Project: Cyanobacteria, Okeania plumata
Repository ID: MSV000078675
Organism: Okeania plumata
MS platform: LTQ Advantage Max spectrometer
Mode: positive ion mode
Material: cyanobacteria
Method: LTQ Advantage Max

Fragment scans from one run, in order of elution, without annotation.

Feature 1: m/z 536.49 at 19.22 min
-----
294.1837 / 13,
295.1097 / 17,
296.2535 / 14,
309.1854 / 6,
310.2055 / 5,
311.3075 / 6,
312.2078 / 4,
366.1367 / 28,
367.1868 / 67,
368.2318 / 100,
369.2493 / 4,
380.2096 / 8,
381.2639 / 20,
382.2314 / 33,
462.2858 / 10,
463.5620 / 25,
464.3939 / 97,
465.4281 / 7,
518.3425 / 77,
519.4274 / 13
-----

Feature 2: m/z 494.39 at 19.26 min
-----
207.1988 / 6,
262.2435 / 14,
276.2847 / 100,
286.0809 / 12,
288.1541 / 68,
290.0573 / 5,
302.2168 / 11,
304.0140 / 20,
404.0414 / 15,
422.2597 / 44,
438.3830 / 4
-----

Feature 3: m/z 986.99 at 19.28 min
-----
494.5046 / 10,
551.7624 / 7,
556.3738 / 16,
622.0778 / 6,
626.3769 / 7,
684.7510 / 6,
703.8328 / 12,
734.2397 / 10,
747.5750 / 22,
783.4124 / 8,
787.2690 / 4,
801.1622 / 10,
815.4319 / 19,
819.4913 / 12,
851.4542 / 4,
855.2539 / 22,
873.2532 / 45,
873.9642 / 12,
879.6455 / 11,
887.1992 / 16,
897.6781 / 5,
914.9529 / 16,
915.5763 / 100,
928.4913 / 7,
968.8490 / 10,
969.6851 / 8
-----

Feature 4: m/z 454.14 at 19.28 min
-----
130.9408 / 44,
257.2585 / 20,
298.2638 / 30,
314.2673 / 12,
321.8735 / 36,
339.1611 / 13,
371.6712 / 34,
394.9291 / 22,
427.3949 / 24,
434.9808 / 7,
436.2700 / 100,
437.7506 / 30,
439.8210 / 20,
444.7515 / 26
-----

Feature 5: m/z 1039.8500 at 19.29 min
-----
531.1144 / 8,
556.5981 / 36,
557.3483 / 28,
593.4779 / 4,
658.3491 / 24,
795.5442 / 5,
836.6600 / 37,
870.5989 / 12,
877.0671 / 18,
902.1150 / 12,
909.8873 / 13,
965.9341 / 6,
966.5823 / 20,
967.3964 / 20,
968.4636 / 100,
974.7312 / 17,
976.4125 / 12,
978.5724 / 4,
993.0798 / 29,
1017.1549 / 57,
1020.6696 / 27,
1021.7239 / 13,
1022.8856 / 23
-----

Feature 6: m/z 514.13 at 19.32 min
-----
275.0527 / 7,
283.2983 / 5,
343.2603 / 9,
388.2419 / 5,
400.1908 / 18,
469.9594 / 8,
473.1004 / 5,
484.4260 / 7,
494.7196 / 20,
495.3734 / 100,
496.4341 / 7,
498.4046 / 20,
504.2383 / 17
-----

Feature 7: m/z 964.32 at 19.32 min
-----
378.1215 / 14,
434.1259 / 17,
501.1852 / 15,
534.8708 / 18,
536.2972 / 22,
591.5737 / 15,
593.4476 / 26,
598.6318 / 16,
626.6407 / 31,
640.2751 / 24,
641.5092 / 23,
647.7449 / 35,
662.8567 / 17,
667.7003 / 23,
678.5705 / 21,
688.6363 / 13,
701.5381 / 15,
704.0820 / 15,
747.5351 / 44,
765.5099 / 26,
793.5596 / 25,
808.2603 / 75,
823.7323 / 14,
830.7723 / 36,
831.7115 / 48,
833.2583 / 54,
836.4059 / 44,
860.3633 / 13,
864.2574 / 31,
867.8783 / 55,
892.9506 / 40,
907.6887 / 22,
931.7271 / 28,
935.8091 / 100,
945.3524 / 52,
946.6956 / 47
-----

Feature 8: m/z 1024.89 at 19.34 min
-----
557.4943 / 6,
685.5543 / 6,
729.4780 / 7,
743.2134 / 8,
785.2081 / 13,
839.2538 / 15,
853.3909 / 7,
857.0985 / 28,
857.7704 / 6,
862.6165 / 8,
911.5273 / 44,
953.5820 / 100
-----

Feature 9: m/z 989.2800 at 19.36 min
-----
534.4025 / 14,
535.3398 / 15,
552.0511 / 4,
615.9568 / 4,
747.7599 / 6,
784.2434 / 16,
785.2001 / 5,
802.1722 / 8,
816.0458 / 5,
819.2374 / 5,
820.2831 / 14,
856.1713 / 23,
857.4514 / 10,
870.1387 / 6,
874.2761 / 57,
875.5172 / 15,
888.3727 / 6,
898.3882 / 25,
899.6337 / 5,
915.3282 / 9,
916.3599 / 100,
917.5940 / 17,
970.3827 / 37,
971.5575 / 14
-----

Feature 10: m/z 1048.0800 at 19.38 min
-----
366.3199 / 5,
367.2666 / 7,
463.3031 / 6,
534.3369 / 57,
535.4017 / 86,
536.4836 / 52,
552.3734 / 10,
553.3229 / 12,
607.1561 / 7,
608.1716 / 20,
609.1804 / 4,
807.4264 / 6,
857.2086 / 8,
875.2007 / 5,
879.1434 / 9,
885.3610 / 11,
903.2111 / 11,
939.3210 / 6,
957.3837 / 30,
958.4492 / 7,
974.1743 / 5,
975.3545 / 100,
976.5081 / 13,
1011.4740 / 9,
1029.3115 / 42,
1030.4111 / 7
-----

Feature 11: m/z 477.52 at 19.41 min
-----
194.0124 / 12,
195.0388 / 7,
308.2168 / 34,
309.2151 / 44,
344.4131 / 11,
345.2585 / 26,
362.2369 / 11,
363.1956 / 35,
459.3061 / 100,
460.4822 / 8
-----

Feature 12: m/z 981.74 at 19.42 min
-----
424.4192 / 9,
494.3667 / 8,
588.2163 / 16,
599.4653 / 5,
608.7573 / 13,
622.5295 / 8,
636.5472 / 29,
651.3677 / 7,
670.3811 / 31,
677.3466 / 16,
678.1394 / 16,
701.3199 / 23,
778.1077 / 25,
821.1057 / 100,
845.3745 / 26,
853.9530 / 21,
883.3459 / 34,
911.4131 / 34,
945.7427 / 22,
962.4788 / 11,
963.7986 / 35
-----

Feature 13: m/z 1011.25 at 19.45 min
-----
384.3737 / 5,
484.3086 / 22,
485.2406 / 15,
556.2312 / 94,
557.2183 / 100
-----

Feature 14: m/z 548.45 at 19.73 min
-----
308.2059 / 21,
324.1911 / 6,
380.2360 / 100,
381.2537 / 7,
476.3610 / 49,
477.4957 / 5,
530.4068 / 32,
531.4015 / 6
-----

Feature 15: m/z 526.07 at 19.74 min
-----
184.1621 / 15,
215.0551 / 8,
283.2758 / 9,
291.1605 / 18,
292.1761 / 23,
293.0319 / 34,
294.3160 / 17,
320.1541 / 45,
321.1239 / 88,
360.3470 / 9,
364.1581 / 16,
365.2166 / 6,
389.3312 / 30,
390.4001 / 49,
409.4488 / 4,
416.4177 / 9,
417.5025 / 9,
425.8628 / 11,
433.9021 / 16,
435.0452 / 100,
436.4155 / 9,
448.2479 / 11,
453.4420 / 7,
457.1981 / 19,
465.4507 / 5,
467.3024 / 5,
479.1917 / 30,
485.0282 / 8,
489.5192 / 24,
490.2147 / 27,
496.7627 / 17,
507.0898 / 36,
508.2840 / 48,
511.3272 / 8,
515.1791 / 12,
517.2745 / 39
-----

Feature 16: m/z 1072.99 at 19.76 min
-----
372.7182 / 8,
498.8338 / 5,
531.3354 / 5,
546.2001 / 17,
566.7015 / 5,
579.0433 / 15,
724.0225 / 7,
750.8676 / 17,
761.8488 / 17,
779.1281 / 5,
872.6161 / 17,
901.8480 / 35,
911.4012 / 16,
914.6040 / 29,
929.1249 / 11,
971.4678 / 17,
995.4802 / 11,
1000.3978 / 13,
1001.4935 / 100,
1011.5710 / 24,
1014.0244 / 21,
1037.3719 / 18,
1055.4172 / 27,
1058.8412 / 10
-----

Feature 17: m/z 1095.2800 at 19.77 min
-----
384.1940 / 11,
498.1953 / 25,
569.5958 / 7,
570.2623 / 100
-----

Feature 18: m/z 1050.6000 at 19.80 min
-----
500.3204 / 6,
651.2306 / 13,
704.1124 / 30,
861.9832 / 19,
935.2301 / 6,
937.2399 / 24,
945.3350 / 10,
977.4523 / 100,
978.2189 / 22,
989.4977 / 4,
1006.5903 / 31
-----

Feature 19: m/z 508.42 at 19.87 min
-----
207.1235 / 5,
276.2314 / 100,
300.0667 / 10,
302.1452 / 65,
304.0943 / 21,
418.0822 / 8,
436.3062 / 41
-----

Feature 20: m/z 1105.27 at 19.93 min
-----
376.2413 / 5,
429.4524 / 7,
490.2331 / 9,
508.2712 / 12,
562.1578 / 22,
578.2363 / 8,
579.4529 / 22,
580.2425 / 51,
596.0051 / 6,
596.8167 / 7,
597.4336 / 6,
600.2554 / 7,
652.1691 / 31,
695.9175 / 10,
733.1471 / 5,
768.1643 / 17,
847.2310 / 19,
864.3612 / 6,
865.2902 / 14,
883.1096 / 5,
900.6804 / 5,
901.3546 / 5,
919.2670 / 11,
936.0986 / 21,
937.1775 / 21,
943.4398 / 11,
961.2987 / 5,
997.1744 / 23,
1014.1743 / 9,
1015.2777 / 61,
1032.4598 / 33,
1033.3855 / 54,
1068.5315 / 6,
1069.2478 / 14,
1086.5687 / 28,
1087.2667 / 100
-----

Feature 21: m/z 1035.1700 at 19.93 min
-----
489.8994 / 5,
508.2775 / 31,
509.3126 / 52,
621.0303 / 8,
733.2710 / 17,
812.1932 / 6,
1016.2657 / 100
-----

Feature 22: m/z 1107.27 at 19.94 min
-----
393.8557 / 7,
429.2888 / 7,
490.3786 / 6,
508.1597 / 11,
509.3448 / 8,
562.0853 / 13,
563.1635 / 5,
578.7355 / 6,
580.0623 / 32,
581.1005 / 41,
582.2812 / 7,
651.9697 / 20,
653.1879 / 23,
848.3894 / 6,
884.0890 / 6,
902.3212 / 5,
920.2668 / 9,
937.0393 / 11,
938.2426 / 20,
943.9520 / 9,
998.1505 / 20,
1015.4545 / 8,
1016.3611 / 62,
1033.5814 / 17,
1034.3719 / 63,
1070.3928 / 14,
1088.1617 / 100,
1089.2909 / 13
-----

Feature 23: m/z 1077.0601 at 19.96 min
-----
477.0753 / 14,
548.4562 / 39,
549.3130 / 100,
550.2425 / 90,
551.5058 / 57,
568.4971 / 7,
622.3711 / 6,
818.2159 / 7,
835.7869 / 9,
836.5841 / 6,
890.5078 / 23,
914.8787 / 7,
968.3986 / 28,
969.6982 / 16,
986.5117 / 13,
987.3878 / 19,
1004.4316 / 28,
1005.6542 / 15,
1040.2512 / 63,
1040.9491 / 25,
1041.5537 / 18,
1058.0674 / 62,
1059.1322 / 32,
1059.7665 / 38
-----

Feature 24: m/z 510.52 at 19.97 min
-----
276.2382 / 66,
277.2445 / 100,
300.1040 / 4,
301.1340 / 4,
302.1835 / 45,
303.1804 / 52,
304.1144 / 27,
305.0202 / 24,
306.1567 / 6,
418.3798 / 5,
419.2035 / 12,
420.2768 / 4,
436.4572 / 10,
437.3260 / 47,
438.2922 / 19
-----

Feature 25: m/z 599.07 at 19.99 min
-----
504.5492 / 90,
554.7855 / 62,
566.3695 / 100,
570.4013 / 29,
580.4758 / 34
-----

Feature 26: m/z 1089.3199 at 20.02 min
-----
564.1334 / 20,
636.1425 / 27,
849.3246 / 5,
903.2106 / 14,
945.4279 / 26,
999.4994 / 5,
1017.3079 / 100
-----

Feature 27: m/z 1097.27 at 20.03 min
-----
384.2802 / 12,
385.2596 / 5,
498.2421 / 25,
499.2327 / 17,
570.3038 / 100,
571.2673 / 96,
572.3304 / 6,
1024.3083 / 5
-----

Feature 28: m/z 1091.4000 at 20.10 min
-----
564.1840 / 11,
565.2271 / 10,
636.1411 / 10,
637.1713 / 15,
903.7076 / 4,
904.3202 / 7,
946.3844 / 17,
947.4059 / 6,
1000.4000 / 4,
1018.3124 / 100,
1019.4984 / 23
-----

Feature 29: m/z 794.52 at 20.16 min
-----
385.2889 / 20,
393.7547 / 22,
426.2198 / 43,
451.4256 / 14,
452.5107 / 23,
472.3991 / 16,
477.0814 / 26,
482.5578 / 53,
498.4170 / 14,
516.2194 / 15,
552.3939 / 29,
553.5393 / 38,
565.5737 / 18,
572.1250 / 21,
615.4760 / 75,
617.9873 / 49,
618.6562 / 19,
623.5529 / 37,
637.7311 / 11,
673.7334 / 52,
674.6599 / 36,
675.6652 / 14,
696.8685 / 14,
705.5512 / 18,
707.4274 / 14,
709.5870 / 27,
728.6094 / 16,
734.4297 / 22,
735.2754 / 18,
744.4869 / 21,
747.7294 / 16,
751.5742 / 11,
775.4476 / 64,
776.6769 / 73,
777.4105 / 31,
779.1744 / 100
-----

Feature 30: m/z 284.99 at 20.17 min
-----
88.0657 / 52,
146.0008 / 4,
149.1739 / 4,
211.2195 / 5,
215.0614 / 5,
217.1434 / 14,
229.1906 / 7,
240.2116 / 59,
255.0363 / 44,
257.2256 / 100,
266.2370 / 7,
267.2808 / 40,
268.0042 / 9,
270.1338 / 9
-----
